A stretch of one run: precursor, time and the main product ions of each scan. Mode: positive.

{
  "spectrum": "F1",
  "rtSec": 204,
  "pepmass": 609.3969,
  "Mz": [70.023, 143.088, 171.087, 183.125, 211.123, 229.135, 230.138, 268.149, 439.285, 511.286],
  "rel_int": [145, 78, 65, 322, 140, 1000, 166, 365, 69, 76]
}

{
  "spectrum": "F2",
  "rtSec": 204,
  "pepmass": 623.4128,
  "Mz": [183.124, 211.123, 229.135, 282.166, 393.962, 455.982, 475.989, 477.985, 540.003, 558.015],
  "rel_int": [330, 196, 980, 264, 231, 204, 229, 375, 1000, 294]
}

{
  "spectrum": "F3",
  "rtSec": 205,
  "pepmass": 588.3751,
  "Mz": [70.023, 86.057, 120.048, 183.125, 211.123, 217.112, 245.110, 246.113, 324.215, 358.202],
  "rel_int": [185, 290, 377, 719, 688, 754, 1000, 206, 197, 448]
}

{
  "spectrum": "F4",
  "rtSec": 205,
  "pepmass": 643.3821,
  "Mz": [127.055, 155.053, 183.125, 211.123, 229.135, 245.168, 284.124, 302.136, 342.227, 343.230],
  "rel_int": [284, 538, 1000, 740, 161, 161, 218, 162, 716, 207]
}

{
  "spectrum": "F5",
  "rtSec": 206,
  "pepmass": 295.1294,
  "Mz": [85.000, 91.017, 103.018, 110.036, 113.000, 120.048, 121.051, 130.033, 131.040, 222.107],
  "rel_int": [33, 49, 111, 30, 109, 1000, 78, 155, 49, 152]
}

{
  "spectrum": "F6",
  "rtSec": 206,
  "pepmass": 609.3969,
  "Mz": [70.023, 86.057, 120.048, 129.070, 183.124, 211.123, 229.135, 230.137, 268.148, 511.287],
  "rel_int": [143, 134, 164, 130, 380, 186, 1000, 151, 335, 140]
}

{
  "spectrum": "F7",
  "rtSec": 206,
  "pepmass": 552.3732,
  "Mz": [70.022, 86.058, 110.036, 120.048, 129.071, 136.044, 183.124, 211.123, 229.135, 230.138],
  "rel_int": [261, 300, 176, 336, 194, 215, 506, 504, 1000, 171]
}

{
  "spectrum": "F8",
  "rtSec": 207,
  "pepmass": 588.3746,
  "Mz": [70.023, 86.057, 120.048, 183.125, 211.123, 217.113, 245.110, 263.122, 324.216, 358.202],
  "rel_int": [268, 347, 390, 874, 923, 735, 1000, 650, 217, 420]
}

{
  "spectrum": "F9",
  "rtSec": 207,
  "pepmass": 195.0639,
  "Mz": [83.020, 98.024, 109.005, 110.036, 111.020, 123.010, 138.036, 139.039, 154.044, 195.064],
  "rel_int": [54, 21, 44, 226, 23, 150, 1000, 43, 26, 240]
}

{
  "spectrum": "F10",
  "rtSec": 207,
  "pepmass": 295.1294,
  "Mz": [91.017, 103.018, 110.037, 113.000, 120.048, 121.051, 130.033, 131.039, 205.078, 222.108],
  "rel_int": [48, 138, 79, 101, 1000, 95, 197, 61, 52, 156]
}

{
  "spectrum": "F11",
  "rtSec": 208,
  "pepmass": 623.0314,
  "Mz": [331.941, 393.963, 413.970, 415.965, 455.982, 475.990, 477.985, 540.004, 558.015, 623.031],
  "rel_int": [135, 225, 156, 144, 192, 248, 373, 1000, 339, 847]
}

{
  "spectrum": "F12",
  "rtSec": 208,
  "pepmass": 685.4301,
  "Mz": [183.125, 211.122, 217.112, 231.151, 245.110, 324.216, 342.169, 441.301, 455.259, 685.430],
  "rel_int": [847, 1000, 411, 286, 674, 387, 266, 558, 250, 233]
}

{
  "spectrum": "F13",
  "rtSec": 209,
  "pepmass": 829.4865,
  "Mz": [183.124, 211.123, 217.113, 242.095, 324.215, 361.177, 441.301, 599.317, 712.404, 829.486],
  "rel_int": [537, 710, 291, 435, 357, 451, 1000, 312, 290, 467]
}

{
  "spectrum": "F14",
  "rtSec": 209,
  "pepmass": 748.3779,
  "Mz": [155.053, 183.125, 184.128, 211.123, 212.126, 233.109, 234.112, 261.106, 376.177, 469.239],
  "rel_int": [134, 257, 135, 272, 160, 1000, 135, 446, 233, 144]
}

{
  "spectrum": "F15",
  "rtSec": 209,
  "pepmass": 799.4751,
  "Mz": [183.124, 211.123, 212.082, 217.113, 324.216, 331.165, 441.301, 569.306, 682.393, 799.474],
  "rel_int": [637, 893, 563, 388, 415, 483, 1000, 390, 348, 313]
}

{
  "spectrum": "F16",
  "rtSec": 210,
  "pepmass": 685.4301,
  "Mz": [183.125, 211.122, 217.113, 231.150, 245.110, 324.216, 342.170, 441.300, 455.260, 685.429],
  "rel_int": [856, 1000, 413, 290, 685, 375, 245, 505, 234, 210]
}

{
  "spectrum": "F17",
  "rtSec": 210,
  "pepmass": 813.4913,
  "Mz": [183.124, 211.123, 217.112, 226.098, 324.216, 345.181, 441.301, 583.322, 696.409, 813.490],
  "rel_int": [566, 833, 429, 455, 388, 446, 1000, 396, 340, 522]
}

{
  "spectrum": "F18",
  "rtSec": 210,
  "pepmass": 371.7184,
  "Mz": [70.023, 86.057, 127.055, 155.054, 183.124, 195.126, 211.122, 217.112, 284.124, 302.135],
  "rel_int": [213, 511, 535, 1000, 647, 210, 203, 321, 678, 211]
}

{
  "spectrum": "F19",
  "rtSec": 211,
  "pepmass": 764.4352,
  "Mz": [183.125, 211.123, 229.135, 263.122, 326.196, 552.279, 619.361, 665.365, 666.367, 764.435],
  "rel_int": [36, 40, 80, 27, 26, 50, 42, 191, 73, 1000]
}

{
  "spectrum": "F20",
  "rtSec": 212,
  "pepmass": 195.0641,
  "Mz": [83.021, 109.005, 110.037, 123.010, 138.036, 139.039, 154.045, 195.064],
  "rel_int": [64, 51, 272, 151, 1000, 38, 30, 254]
}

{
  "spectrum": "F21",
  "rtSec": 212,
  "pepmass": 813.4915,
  "Mz": [183.125, 211.122, 217.112, 226.099, 324.215, 345.181, 441.301, 583.323, 696.410, 813.488],
  "rel_int": [721, 833, 411, 459, 401, 412, 1000, 305, 262, 432]
}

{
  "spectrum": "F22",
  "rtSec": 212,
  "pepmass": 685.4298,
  "Mz": [183.125, 211.122, 217.113, 229.135, 245.110, 263.122, 324.215, 342.171, 360.181, 441.300],
  "rel_int": [889, 1000, 525, 599, 749, 294, 297, 306, 400, 399]
}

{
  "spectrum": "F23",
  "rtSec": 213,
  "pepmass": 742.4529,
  "Mz": [155.054, 183.125, 211.123, 231.151, 284.124, 324.216, 399.194, 441.301, 512.283, 625.371],
  "rel_int": [536, 874, 1000, 336, 265, 394, 264, 732, 242, 245]
}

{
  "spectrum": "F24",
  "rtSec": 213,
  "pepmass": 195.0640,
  "Mz": [83.020, 98.024, 109.005, 110.036, 111.021, 123.010, 138.036, 139.039, 154.045, 195.064],
  "rel_int": [54, 20, 36, 236, 21, 139, 1000, 44, 25, 264]
}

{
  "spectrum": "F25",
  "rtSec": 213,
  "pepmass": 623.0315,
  "Mz": [331.942, 393.962, 413.969, 415.965, 455.982, 475.988, 477.985, 540.004, 558.015, 623.031],
  "rel_int": [117, 219, 143, 141, 200, 219, 373, 1000, 340, 849]
}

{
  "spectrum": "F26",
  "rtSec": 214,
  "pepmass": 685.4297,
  "Mz": [120.047, 183.125, 211.123, 217.113, 229.134, 245.109, 324.216, 360.181, 441.299, 473.270],
  "rel_int": [334, 845, 1000, 534, 526, 692, 320, 333, 373, 637]
}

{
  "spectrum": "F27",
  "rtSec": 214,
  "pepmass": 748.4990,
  "Mz": [183.124, 197.105, 211.122, 229.135, 230.137, 310.199, 407.257, 439.285, 520.348, 748.498],
  "rel_int": [338, 245, 311, 1000, 135, 152, 140, 204, 175, 352]
}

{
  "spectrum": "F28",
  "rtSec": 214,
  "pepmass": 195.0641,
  "Mz": [70.022, 83.021, 98.023, 109.005, 110.037, 123.010, 138.036, 139.038, 154.045, 195.064],
  "rel_int": [25, 87, 22, 40, 262, 142, 1000, 45, 29, 253]
}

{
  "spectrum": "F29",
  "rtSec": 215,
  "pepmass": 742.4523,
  "Mz": [155.053, 183.125, 211.122, 229.135, 231.151, 302.136, 324.215, 441.300, 512.282, 625.372],
  "rel_int": [444, 875, 1000, 405, 275, 244, 361, 666, 236, 249]
}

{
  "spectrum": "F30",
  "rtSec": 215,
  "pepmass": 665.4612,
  "Mz": [70.023, 86.057, 183.125, 199.158, 211.122, 227.155, 229.134, 230.138, 324.215, 439.285],
  "rel_int": [64, 63, 331, 136, 257, 198, 1000, 156, 202, 168]
}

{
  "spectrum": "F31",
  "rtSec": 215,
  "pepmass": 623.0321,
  "Mz": [331.942, 393.962, 413.970, 415.965, 455.982, 475.989, 477.984, 540.004, 558.015, 623.032],
  "rel_int": [129, 213, 166, 131, 204, 241, 363, 1000, 296, 757]
}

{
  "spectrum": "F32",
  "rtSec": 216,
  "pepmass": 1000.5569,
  "Mz": [229.135, 337.212, 365.209, 366.210, 593.365, 594.367, 744.410, 772.404, 773.408, 1000.557],
  "rel_int": [201, 299, 389, 114, 517, 190, 94, 212, 108, 1000]
}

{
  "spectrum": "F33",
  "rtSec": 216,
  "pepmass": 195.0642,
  "Mz": [83.021, 109.005, 110.037, 123.010, 138.036, 139.038, 195.064],
  "rel_int": [79, 49, 238, 159, 1000, 40, 250]
}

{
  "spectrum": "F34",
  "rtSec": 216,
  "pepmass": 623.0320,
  "Mz": [331.942, 393.963, 413.970, 415.965, 455.982, 475.989, 477.984, 540.003, 558.015, 623.031],
  "rel_int": [117, 230, 143, 144, 183, 212, 357, 1000, 307, 793]
}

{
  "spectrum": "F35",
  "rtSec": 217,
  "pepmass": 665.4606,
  "Mz": [70.022, 183.125, 199.157, 211.122, 227.155, 229.135, 230.138, 324.216, 342.229, 439.283],
  "rel_int": [133, 429, 88, 376, 166, 1000, 103, 231, 176, 134]
}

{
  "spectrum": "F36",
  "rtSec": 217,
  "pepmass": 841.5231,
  "Mz": [183.125, 211.123, 217.113, 229.135, 245.099, 324.216, 373.214, 441.301, 611.354, 841.521],
  "rel_int": [606, 896, 438, 315, 408, 562, 423, 1000, 409, 763]
}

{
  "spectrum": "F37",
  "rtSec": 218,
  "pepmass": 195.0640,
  "Mz": [70.023, 83.021, 98.023, 109.004, 110.036, 123.010, 138.036, 139.039, 154.045, 195.064],
  "rel_int": [24, 82, 25, 34, 280, 162, 1000, 36, 31, 259]
}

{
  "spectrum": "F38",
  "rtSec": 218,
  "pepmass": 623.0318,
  "Mz": [331.941, 393.962, 413.969, 415.965, 455.981, 475.989, 477.984, 540.003, 558.014, 623.031],
  "rel_int": [128, 258, 150, 124, 216, 244, 411, 1000, 335, 844]
}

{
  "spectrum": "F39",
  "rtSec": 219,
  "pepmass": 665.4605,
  "Mz": [70.022, 183.124, 211.123, 229.135, 230.138, 239.120, 322.163, 323.166, 342.227, 439.284],
  "rel_int": [79, 231, 114, 1000, 146, 55, 266, 57, 58, 47]
}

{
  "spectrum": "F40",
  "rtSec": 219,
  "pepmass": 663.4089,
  "Mz": [70.023, 183.125, 211.122, 229.135, 230.138, 239.120, 322.163, 323.167, 407.257, 439.283],
  "rel_int": [102, 203, 59, 1000, 136, 67, 283, 52, 39, 43]
}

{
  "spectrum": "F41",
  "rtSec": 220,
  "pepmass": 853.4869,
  "Mz": [183.124, 211.122, 266.097, 385.178, 413.175, 414.177, 441.301, 510.231, 595.322, 623.318],
  "rel_int": [1000, 386, 435, 719, 855, 204, 384, 384, 481, 500]
}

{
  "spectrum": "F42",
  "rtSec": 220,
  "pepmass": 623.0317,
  "Mz": [331.941, 393.962, 413.970, 415.965, 455.981, 475.989, 477.985, 540.004, 558.015, 623.031],
  "rel_int": [129, 203, 144, 138, 207, 229, 380, 1000, 327, 833]
}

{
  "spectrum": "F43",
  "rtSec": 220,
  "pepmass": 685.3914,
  "Mz": [183.125, 211.123, 229.134, 429.242, 461.267, 475.249, 572.304, 573.306, 574.313, 685.391],
  "rel_int": [22, 20, 68, 34, 35, 41, 281, 99, 21, 1000]
}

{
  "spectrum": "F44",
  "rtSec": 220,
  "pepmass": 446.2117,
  "Mz": [86.057, 129.071, 283.091, 317.126, 318.129, 373.672, 374.174, 396.674, 397.178, 446.210],
  "rel_int": [147, 174, 143, 1000, 120, 342, 204, 398, 219, 258]
}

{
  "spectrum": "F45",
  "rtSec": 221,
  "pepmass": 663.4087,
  "Mz": [70.023, 183.124, 197.106, 211.122, 229.135, 230.138, 239.120, 322.164, 323.167, 439.284],
  "rel_int": [149, 228, 31, 56, 1000, 142, 60, 269, 59, 34]
}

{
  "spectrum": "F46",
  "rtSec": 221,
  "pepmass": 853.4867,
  "Mz": [183.125, 211.122, 266.097, 324.216, 385.179, 413.174, 441.301, 510.231, 595.323, 623.317],
  "rel_int": [1000, 425, 334, 247, 597, 704, 463, 330, 348, 393]
}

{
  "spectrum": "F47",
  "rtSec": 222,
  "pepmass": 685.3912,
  "Mz": [86.057, 120.048, 183.125, 211.123, 229.135, 429.238, 461.267, 572.305, 573.305, 685.391],
  "rel_int": [34, 47, 54, 35, 76, 44, 62, 309, 98, 1000]
}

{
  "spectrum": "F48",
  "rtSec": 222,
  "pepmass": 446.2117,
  "Mz": [70.023, 86.057, 110.036, 120.047, 129.071, 317.125, 373.670, 396.675, 397.178, 446.213],
  "rel_int": [226, 438, 383, 398, 252, 1000, 275, 389, 263, 265]
}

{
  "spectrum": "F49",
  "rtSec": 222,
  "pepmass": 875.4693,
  "Mz": [70.023, 86.057, 183.124, 211.123, 229.134, 245.110, 344.169, 439.278, 776.406, 875.468],
  "rel_int": [62, 77, 146, 149, 243, 75, 94, 73, 110, 1000]
}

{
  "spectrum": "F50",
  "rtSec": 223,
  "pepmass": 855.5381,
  "Mz": [183.124, 211.123, 217.112, 231.150, 324.215, 387.230, 441.300, 512.284, 625.372, 855.538],
  "rel_int": [982, 906, 416, 285, 515, 371, 1000, 265, 413, 792]
}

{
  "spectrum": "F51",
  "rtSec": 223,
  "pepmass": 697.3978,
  "Mz": [70.022, 86.057, 183.124, 201.115, 211.123, 229.134, 257.110, 326.195, 356.150, 469.240],
  "rel_int": [257, 200, 1000, 288, 550, 237, 541, 169, 185, 205]
}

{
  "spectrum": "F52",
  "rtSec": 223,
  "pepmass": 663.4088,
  "Mz": [70.022, 86.058, 110.037, 120.048, 129.071, 136.044, 155.053, 183.125, 211.123, 229.135],
  "rel_int": [406, 217, 202, 360, 469, 282, 190, 509, 476, 1000]
}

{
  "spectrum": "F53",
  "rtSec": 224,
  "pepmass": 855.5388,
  "Mz": [183.124, 211.122, 217.112, 231.150, 324.216, 387.230, 441.301, 512.284, 625.369, 855.535],
  "rel_int": [712, 1000, 431, 256, 521, 333, 788, 316, 364, 653]
}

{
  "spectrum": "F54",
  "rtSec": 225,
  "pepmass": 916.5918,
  "Mz": [183.124, 211.124, 229.135, 421.276, 439.285, 440.287, 450.304, 478.294, 649.431, 916.594],
  "rel_int": [373, 264, 1000, 230, 502, 168, 205, 252, 292, 450]
}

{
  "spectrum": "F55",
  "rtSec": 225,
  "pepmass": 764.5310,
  "Mz": [70.023, 183.124, 211.122, 229.135, 230.138, 324.179, 421.237, 422.242, 439.284, 534.327],
  "rel_int": [77, 473, 181, 1000, 135, 76, 271, 76, 185, 80]
}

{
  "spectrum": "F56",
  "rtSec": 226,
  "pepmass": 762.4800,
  "Mz": [70.022, 86.057, 183.125, 211.121, 229.135, 230.137, 324.179, 421.237, 422.242, 439.284],
  "rel_int": [107, 78, 472, 164, 1000, 138, 86, 271, 83, 130]
}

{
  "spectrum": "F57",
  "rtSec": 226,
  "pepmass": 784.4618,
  "Mz": [86.057, 120.049, 129.071, 183.125, 211.123, 229.135, 671.377, 672.375, 782.433, 784.462],
  "rel_int": [38, 29, 43, 65, 42, 70, 147, 54, 28, 1000]
}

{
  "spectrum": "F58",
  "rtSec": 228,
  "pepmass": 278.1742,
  "Mz": [91.016, 105.034, 117.036, 155.057, 179.060, 191.061, 204.070, 205.078, 218.088, 233.113],
  "rel_int": [466, 524, 633, 405, 379, 1000, 360, 554, 708, 591]
}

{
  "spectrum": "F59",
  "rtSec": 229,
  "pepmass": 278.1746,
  "Mz": [91.016, 105.034, 117.036, 155.057, 179.060, 191.062, 203.063, 205.078, 218.088, 233.113],
  "rel_int": [467, 533, 655, 377, 340, 1000, 380, 526, 665, 597]
}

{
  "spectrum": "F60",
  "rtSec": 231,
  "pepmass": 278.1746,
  "Mz": [91.016, 105.034, 117.036, 155.057, 179.060, 191.062, 203.063, 205.078, 218.088, 233.113],
  "rel_int": [536, 589, 642, 397, 378, 1000, 376, 504, 696, 566]
}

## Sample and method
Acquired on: impact HD
Medium: Nutrient Broth
Material: bacterial culture extract
Run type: medium control
Time: 96 h
Study: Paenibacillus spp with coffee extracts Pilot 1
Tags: Paenibacillus, Coffee
